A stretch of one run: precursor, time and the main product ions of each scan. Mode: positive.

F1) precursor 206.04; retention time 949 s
peaks = {73.031: 89, 206.038: 100}

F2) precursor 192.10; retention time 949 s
peaks = {59.930: 100}

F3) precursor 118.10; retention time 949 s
peaks = {55.935: 6, 58.065: 100, 59.074: 27, 59.929: 19, 61.928: 7, 71.925: 4, 72.939: 13, 76.934: 14, 89.938: 14, 100.933: 5}

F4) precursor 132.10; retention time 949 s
peaks = {55.936: 5, 61.928: 7, 62.929: 100, 71.926: 10, 73.938: 6, 86.093: 13, 90.903: 14, 102.953: 23, 103.953: 28}

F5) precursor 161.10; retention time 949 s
peaks = {118.040: 54, 119.084: 72, 146.083: 100}

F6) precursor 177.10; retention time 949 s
peaks = {57.936: 10, 94.897: 30, 100.957: 17, 121.029: 17, 129.074: 4, 131.088: 7, 135.918: 7, 135.930: 52, 149.025: 100, 159.082: 22}

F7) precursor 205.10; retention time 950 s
peaks = {73.027: 11, 123.080: 100, 149.027: 16, 176.052: 18}

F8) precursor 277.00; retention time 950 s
peaks = {119.054: 43, 121.090: 57, 235.167: 100, 235.174: 60}

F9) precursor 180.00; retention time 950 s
peaks = {73.027: 24, 77.041: 100}

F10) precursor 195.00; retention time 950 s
peaks = {51.024: 8, 65.041: 13, 67.053: 8, 77.039: 41, 91.052: 7, 93.035: 35, 95.050: 84, 119.087: 8, 121.030: 100, 123.081: 11, 149.059: 27, 154.923: 6, 163.075: 26, 167.069: 70, 167.090: 9}

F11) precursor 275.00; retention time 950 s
peaks = {127.888: 57, 165.124: 43, 177.166: 45, 219.180: 100}

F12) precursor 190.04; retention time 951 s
peaks = {148.904: 100}

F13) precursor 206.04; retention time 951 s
peaks = {206.149: 100}

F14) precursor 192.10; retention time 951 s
peaks = {192.122: 100}

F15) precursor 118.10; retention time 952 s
peaks = {55.935: 10, 58.066: 100, 59.071: 19, 59.077: 7, 59.930: 30, 67.936: 3, 72.938: 7, 76.933: 4}

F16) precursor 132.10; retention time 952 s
peaks = {62.930: 100, 86.096: 5, 90.901: 5, 102.956: 5, 103.953: 34}

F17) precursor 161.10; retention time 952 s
peaks = {117.074: 19, 133.063: 20, 133.104: 15, 146.079: 73, 161.099: 100}

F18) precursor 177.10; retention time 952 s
peaks = {65.041: 5, 94.895: 64, 121.033: 14, 135.924: 31, 149.023: 100}

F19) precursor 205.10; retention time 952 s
peaks = {123.080: 100, 123.092: 60, 149.022: 22}

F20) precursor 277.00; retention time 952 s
peaks = {57.070: 27, 199.031: 100}

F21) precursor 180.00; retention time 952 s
peaks = {73.035: 82, 77.041: 28, 108.084: 100}

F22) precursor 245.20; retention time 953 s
peaks = {245.215: 100}

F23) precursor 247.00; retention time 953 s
peaks = {218.883: 100}

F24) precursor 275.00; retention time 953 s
peaks = {104.105: 100, 105.108: 100}

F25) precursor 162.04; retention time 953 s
peaks = {70.065: 20, 73.030: 100, 98.962: 19, 116.064: 32, 116.076: 21, 146.100: 12}

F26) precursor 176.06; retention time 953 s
peaks = {144.082: 100}

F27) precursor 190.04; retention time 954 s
peaks = {144.047: 100}

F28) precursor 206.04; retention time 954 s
peaks = {124.081: 100}

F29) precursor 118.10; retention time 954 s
peaks = {58.065: 100, 59.074: 19, 59.932: 4, 76.933: 35}

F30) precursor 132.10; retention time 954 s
peaks = {62.929: 100, 73.031: 14, 103.956: 33}

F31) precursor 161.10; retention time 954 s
peaks = {115.053: 89, 118.065: 45, 133.064: 72, 145.069: 100, 146.089: 25}

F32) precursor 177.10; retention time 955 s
peaks = {51.023: 21, 149.026: 94, 177.096: 100}

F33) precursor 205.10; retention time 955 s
peaks = {123.081: 100}

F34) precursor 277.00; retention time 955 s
peaks = {91.054: 100}

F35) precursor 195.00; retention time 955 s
peaks = {65.041: 20, 77.039: 88, 81.068: 4, 89.059: 16, 91.057: 4, 93.040: 20, 95.050: 62, 121.028: 14, 121.037: 37, 149.061: 41, 167.071: 100}

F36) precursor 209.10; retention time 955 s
peaks = {209.151: 100, 209.189: 100}

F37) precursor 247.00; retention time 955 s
peaks = {247.155: 100, 247.170: 50, 247.213: 25}

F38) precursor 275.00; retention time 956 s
peaks = {104.107: 100}

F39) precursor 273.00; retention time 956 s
peaks = {120.953: 100}

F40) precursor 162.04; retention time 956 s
peaks = {70.066: 53, 73.030: 100, 116.074: 76, 146.097: 9}

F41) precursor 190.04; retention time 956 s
peaks = {148.902: 100}

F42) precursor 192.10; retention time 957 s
peaks = {77.035: 100}

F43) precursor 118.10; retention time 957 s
peaks = {58.065: 100, 59.075: 16, 59.932: 6, 61.927: 12, 76.932: 11}

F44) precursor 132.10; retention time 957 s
peaks = {61.928: 4, 62.930: 100, 86.103: 5, 89.940: 19, 103.958: 63}

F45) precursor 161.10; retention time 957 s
peaks = {133.066: 100}

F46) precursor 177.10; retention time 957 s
peaks = {94.902: 19, 121.034: 14, 149.023: 100}

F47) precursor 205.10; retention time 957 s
peaks = {109.099: 63, 123.078: 100}

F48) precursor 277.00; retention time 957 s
peaks = {277.120: 90, 277.170: 100, 277.189: 30}

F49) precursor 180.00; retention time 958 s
peaks = {59.051: 100}

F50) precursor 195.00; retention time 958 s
peaks = {65.037: 10, 77.041: 82, 95.050: 100, 121.029: 83, 121.063: 14, 133.081: 37, 149.059: 77, 163.077: 39, 167.068: 85, 167.083: 84}

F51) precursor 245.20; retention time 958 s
peaks = {202.870: 100}

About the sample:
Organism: Mus musculus
Acquired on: ABI Sciex 5600 TripleTOF
Genotype: Ahr heterozygous (Ahr+/-)
Material: serum
Treatment: none (chow diet)
Sample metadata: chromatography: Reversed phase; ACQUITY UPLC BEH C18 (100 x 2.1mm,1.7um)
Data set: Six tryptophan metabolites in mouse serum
